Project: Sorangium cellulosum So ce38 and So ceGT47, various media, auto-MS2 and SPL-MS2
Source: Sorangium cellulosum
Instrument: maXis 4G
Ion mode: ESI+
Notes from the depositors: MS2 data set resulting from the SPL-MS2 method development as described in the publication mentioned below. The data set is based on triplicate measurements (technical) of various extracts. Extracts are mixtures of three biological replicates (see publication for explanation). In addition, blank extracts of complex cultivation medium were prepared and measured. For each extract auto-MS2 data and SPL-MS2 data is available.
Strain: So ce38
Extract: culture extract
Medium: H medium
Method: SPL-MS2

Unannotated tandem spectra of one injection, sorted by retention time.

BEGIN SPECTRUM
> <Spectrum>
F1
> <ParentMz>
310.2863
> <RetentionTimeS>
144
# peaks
205.097 / 1.00
178.109 / 0.16
206.102 / 0.12
162.083 / 0.07
163.049 / 0.06
262.122 / 0.04
177.103 / 0.04
301.677 / 0.04
149.072 / 0.04
END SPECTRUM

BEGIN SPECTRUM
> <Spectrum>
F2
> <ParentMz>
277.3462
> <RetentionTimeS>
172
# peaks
213.123 / 1.00
214.127 / 0.16
254.148 / 0.12
226.155 / 0.11
165.138 / 0.08
225.124 / 0.06
END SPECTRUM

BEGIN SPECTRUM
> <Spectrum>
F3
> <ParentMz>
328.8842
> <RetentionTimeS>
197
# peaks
253.165 / 1.00
270.191 / 0.35
254.169 / 0.16
211.153 / 0.12
185.104 / 0.11
324.238 / 0.11
228.172 / 0.07
285.203 / 0.06
253.200 / 0.05
194.115 / 0.04
327.237 / 0.04
239.150 / 0.04
256.176 / 0.04
END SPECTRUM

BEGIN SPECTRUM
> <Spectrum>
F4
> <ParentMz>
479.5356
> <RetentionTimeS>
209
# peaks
253.118 / 1.00
199.180 / 0.65
227.175 / 0.52
228.180 / 0.18
254.120 / 0.16
249.160 / 0.15
277.155 / 0.14
236.092 / 0.12
200.186 / 0.11
255.122 / 0.07
467.240 / 0.07
445.236 / 0.07
328.703 / 0.07
264.255 / 0.07
END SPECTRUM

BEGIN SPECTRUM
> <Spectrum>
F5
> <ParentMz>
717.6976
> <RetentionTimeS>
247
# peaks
505.239 / 1.00
226.118 / 0.32
340.160 / 0.23
506.241 / 0.21
488.214 / 0.15
391.164 / 0.11
341.144 / 0.11
408.184 / 0.08
280.128 / 0.06
460.222 / 0.06
198.123 / 0.05
507.239 / 0.05
243.109 / 0.05
489.211 / 0.05
END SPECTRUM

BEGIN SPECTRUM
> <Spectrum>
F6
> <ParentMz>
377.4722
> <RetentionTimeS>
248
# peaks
213.123 / 1.00
341.216 / 0.17
242.184 / 0.12
214.125 / 0.11
159.113 / 0.10
254.150 / 0.10
187.107 / 0.10
345.868 / 0.09
233.166 / 0.06
370.704 / 0.06
324.156 / 0.06
300.190 / 0.05
231.146 / 0.05
173.128 / 0.05
END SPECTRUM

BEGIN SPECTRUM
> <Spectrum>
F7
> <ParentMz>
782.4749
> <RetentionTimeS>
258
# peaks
358.171 / 1.00
326.243 / 0.26
227.175 / 0.17
782.473 / 0.16
359.175 / 0.15
226.118 / 0.11
457.238 / 0.10
405.757 / 0.08
406.256 / 0.08
327.246 / 0.07
261.114 / 0.06
425.308 / 0.05
341.145 / 0.05
392.241 / 0.05
END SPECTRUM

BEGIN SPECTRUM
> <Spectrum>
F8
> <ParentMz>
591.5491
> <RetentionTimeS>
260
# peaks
260.124 / 1.00
407.191 / 0.25
261.128 / 0.11
332.195 / 0.07
185.129 / 0.06
242.113 / 0.05
405.755 / 0.05
408.197 / 0.05
245.127 / 0.03
406.254 / 0.03
217.134 / 0.03
409.192 / 0.02
429.249 / 0.02
344.161 / 0.02
END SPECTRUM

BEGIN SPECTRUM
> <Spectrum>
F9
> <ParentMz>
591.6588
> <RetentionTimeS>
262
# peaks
260.124 / 1.00
405.757 / 0.24
407.191 / 0.18
261.126 / 0.13
408.195 / 0.07
245.129 / 0.06
242.112 / 0.06
406.258 / 0.06
406.758 / 0.06
332.195 / 0.05
262.127 / 0.05
185.129 / 0.04
287.176 / 0.04
217.133 / 0.03
END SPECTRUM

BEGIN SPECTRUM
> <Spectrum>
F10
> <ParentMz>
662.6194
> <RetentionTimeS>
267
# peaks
331.160 / 1.00
478.227 / 0.29
332.163 / 0.23
313.149 / 0.11
326.675 / 0.10
479.233 / 0.10
234.109 / 0.08
332.193 / 0.08
302.150 / 0.06
429.250 / 0.06
242.113 / 0.06
333.163 / 0.06
185.127 / 0.06
544.767 / 0.05
END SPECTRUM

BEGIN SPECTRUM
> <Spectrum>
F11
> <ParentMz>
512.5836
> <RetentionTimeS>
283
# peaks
298.212 / 1.00
227.175 / 0.78
199.180 / 0.31
299.215 / 0.21
228.178 / 0.17
369.283 / 0.11
215.139 / 0.08
200.184 / 0.08
284.195 / 0.07
185.129 / 0.06
397.280 / 0.05
286.175 / 0.03
459.223 / 0.03
253.192 / 0.03
END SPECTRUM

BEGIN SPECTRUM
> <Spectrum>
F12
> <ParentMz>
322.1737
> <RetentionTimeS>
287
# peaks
205.097 / 1.00
320.196 / 0.15
206.103 / 0.13
209.127 / 0.09
177.066 / 0.06
END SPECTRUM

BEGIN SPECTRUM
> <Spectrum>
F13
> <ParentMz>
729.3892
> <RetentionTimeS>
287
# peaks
729.389 / 1.00
426.269 / 0.27
454.264 / 0.26
355.196 / 0.24
525.300 / 0.23
630.325 / 0.20
327.202 / 0.17
326.242 / 0.15
426.235 / 0.13
276.133 / 0.09
526.301 / 0.09
455.266 / 0.09
213.159 / 0.07
327.166 / 0.06
END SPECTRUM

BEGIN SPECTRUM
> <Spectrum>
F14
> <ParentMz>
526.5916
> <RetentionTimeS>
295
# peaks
417.223 / 1.00
374.171 / 0.98
227.103 / 0.72
417.725 / 0.57
347.190 / 0.40
199.108 / 0.37
375.173 / 0.30
249.123 / 0.25
487.255 / 0.25
277.118 / 0.22
372.699 / 0.22
242.185 / 0.20
460.270 / 0.20
191.118 / 0.20
END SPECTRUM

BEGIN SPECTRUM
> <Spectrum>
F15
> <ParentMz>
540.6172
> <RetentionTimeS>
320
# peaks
213.160 / 1.00
312.227 / 0.75
227.175 / 0.65
326.243 / 0.44
185.165 / 0.32
229.155 / 0.25
313.230 / 0.20
199.181 / 0.16
228.178 / 0.15
214.163 / 0.14
425.311 / 0.13
327.246 / 0.13
281.221 / 0.08
199.144 / 0.08
END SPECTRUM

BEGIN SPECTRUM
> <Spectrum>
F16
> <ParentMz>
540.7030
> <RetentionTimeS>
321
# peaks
312.228 / 1.00
213.160 / 0.83
227.175 / 0.72
326.244 / 0.45
185.164 / 0.29
229.155 / 0.15
214.162 / 0.15
199.181 / 0.15
313.230 / 0.14
425.311 / 0.14
327.246 / 0.12
228.180 / 0.08
397.315 / 0.07
281.220 / 0.07
END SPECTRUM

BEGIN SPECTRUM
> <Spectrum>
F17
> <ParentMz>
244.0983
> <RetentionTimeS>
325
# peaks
208.079 / 1.00
209.081 / 0.21
180.046 / 0.10
166.031 / 0.05
210.079 / 0.05
END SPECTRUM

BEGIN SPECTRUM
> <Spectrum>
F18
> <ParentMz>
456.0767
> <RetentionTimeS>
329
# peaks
227.175 / 1.00
199.180 / 0.73
229.154 / 0.49
231.171 / 0.24
228.178 / 0.19
200.183 / 0.10
340.257 / 0.07
185.165 / 0.05
230.157 / 0.04
326.241 / 0.04
232.172 / 0.03
232.202 / 0.03
341.263 / 0.03
211.146 / 0.03
END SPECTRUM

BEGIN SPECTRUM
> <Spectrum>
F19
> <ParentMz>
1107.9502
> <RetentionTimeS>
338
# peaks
439.355 / 1.00
421.346 / 0.60
457.366 / 0.38
440.358 / 0.30
458.369 / 0.17
753.359 / 0.17
615.389 / 0.13
422.349 / 0.12
753.103 / 0.12
423.359 / 0.09
616.391 / 0.08
259.081 / 0.08
295.103 / 0.08
339.092 / 0.07
END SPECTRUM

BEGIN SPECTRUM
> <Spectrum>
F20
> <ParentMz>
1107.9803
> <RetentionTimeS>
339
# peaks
439.356 / 1.00
421.345 / 0.53
457.366 / 0.42
440.359 / 0.34
422.349 / 0.21
615.387 / 0.12
458.370 / 0.11
553.384 / 0.09
441.362 / 0.08
597.376 / 0.08
381.313 / 0.08
598.375 / 0.08
259.080 / 0.07
423.358 / 0.07
END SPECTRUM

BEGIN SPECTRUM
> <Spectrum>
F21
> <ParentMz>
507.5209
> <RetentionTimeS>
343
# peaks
245.128 / 1.00
217.133 / 0.62
263.137 / 0.26
360.192 / 0.25
392.196 / 0.18
246.130 / 0.16
361.194 / 0.08
264.143 / 0.07
501.548 / 0.07
218.136 / 0.06
496.217 / 0.06
431.148 / 0.05
393.196 / 0.05
410.205 / 0.05
END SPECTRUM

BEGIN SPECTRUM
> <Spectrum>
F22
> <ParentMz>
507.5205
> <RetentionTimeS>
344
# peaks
245.128 / 1.00
217.133 / 0.84
263.139 / 0.38
392.195 / 0.33
246.131 / 0.30
218.137 / 0.24
360.192 / 0.22
501.550 / 0.17
393.200 / 0.11
361.192 / 0.09
502.215 / 0.08
502.885 / 0.07
501.880 / 0.07
502.546 / 0.07
END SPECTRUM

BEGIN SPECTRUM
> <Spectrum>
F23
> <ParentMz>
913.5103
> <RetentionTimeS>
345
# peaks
630.322 / 1.00
913.512 / 0.78
638.385 / 0.47
631.324 / 0.32
355.196 / 0.27
502.548 / 0.23
426.234 / 0.22
709.422 / 0.22
502.216 / 0.21
501.549 / 0.21
525.301 / 0.18
501.884 / 0.18
507.260 / 0.17
539.317 / 0.15
END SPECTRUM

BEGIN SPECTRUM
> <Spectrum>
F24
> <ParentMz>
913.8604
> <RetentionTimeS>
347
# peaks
630.322 / 1.00
631.327 / 0.64
638.383 / 0.34
426.232 / 0.30
355.196 / 0.27
709.422 / 0.26
539.318 / 0.24
501.549 / 0.18
501.884 / 0.18
639.384 / 0.15
502.552 / 0.15
507.259 / 0.15
729.386 / 0.14
185.129 / 0.13
END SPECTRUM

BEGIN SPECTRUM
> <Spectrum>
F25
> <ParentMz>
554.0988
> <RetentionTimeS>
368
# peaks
227.114 / 1.00
221.129 / 0.74
249.123 / 0.58
506.220 / 0.54
506.887 / 0.54
356.155 / 0.53
507.221 / 0.53
243.134 / 0.48
231.112 / 0.46
506.553 / 0.44
390.202 / 0.35
215.139 / 0.31
469.239 / 0.27
176.107 / 0.26
END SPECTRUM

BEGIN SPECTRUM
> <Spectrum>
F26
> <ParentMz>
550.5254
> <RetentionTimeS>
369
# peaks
227.113 / 1.00
506.219 / 0.92
506.887 / 0.83
221.127 / 0.75
356.155 / 0.56
507.220 / 0.54
506.555 / 0.52
249.122 / 0.39
487.229 / 0.36
277.117 / 0.36
243.134 / 0.31
338.145 / 0.28
267.107 / 0.28
390.199 / 0.28
END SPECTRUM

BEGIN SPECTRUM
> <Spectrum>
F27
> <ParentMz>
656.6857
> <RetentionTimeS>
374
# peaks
344.196 / 1.00
231.113 / 0.72
277.118 / 0.64
249.122 / 0.57
243.133 / 0.53
491.248 / 0.45
221.127 / 0.40
215.139 / 0.36
295.128 / 0.23
362.207 / 0.23
408.212 / 0.22
345.198 / 0.21
506.892 / 0.17
244.137 / 0.16
END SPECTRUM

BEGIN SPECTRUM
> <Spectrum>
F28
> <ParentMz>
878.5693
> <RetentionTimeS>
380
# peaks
684.198 / 1.00
392.108 / 0.92
335.088 / 0.64
666.187 / 0.42
374.098 / 0.38
317.077 / 0.36
685.203 / 0.34
293.097 / 0.27
497.150 / 0.20
667.189 / 0.18
393.110 / 0.17
336.091 / 0.16
686.198 / 0.16
394.103 / 0.15
END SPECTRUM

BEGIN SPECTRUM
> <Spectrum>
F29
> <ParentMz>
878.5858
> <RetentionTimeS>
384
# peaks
684.198 / 1.00
392.108 / 0.79
335.088 / 0.66
374.098 / 0.58
666.188 / 0.52
317.077 / 0.43
685.201 / 0.42
293.097 / 0.40
497.150 / 0.22
393.111 / 0.19
667.186 / 0.19
702.208 / 0.18
479.138 / 0.17
686.197 / 0.16
END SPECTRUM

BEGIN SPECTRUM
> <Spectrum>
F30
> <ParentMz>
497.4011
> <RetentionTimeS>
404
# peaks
317.077 / 1.00
335.087 / 0.84
374.097 / 0.14
336.091 / 0.14
318.079 / 0.13
319.074 / 0.12
346.104 / 0.10
392.110 / 0.08
337.084 / 0.07
347.104 / 0.06
338.089 / 0.04
400.756 / 0.03
281.150 / 0.03
299.067 / 0.03
END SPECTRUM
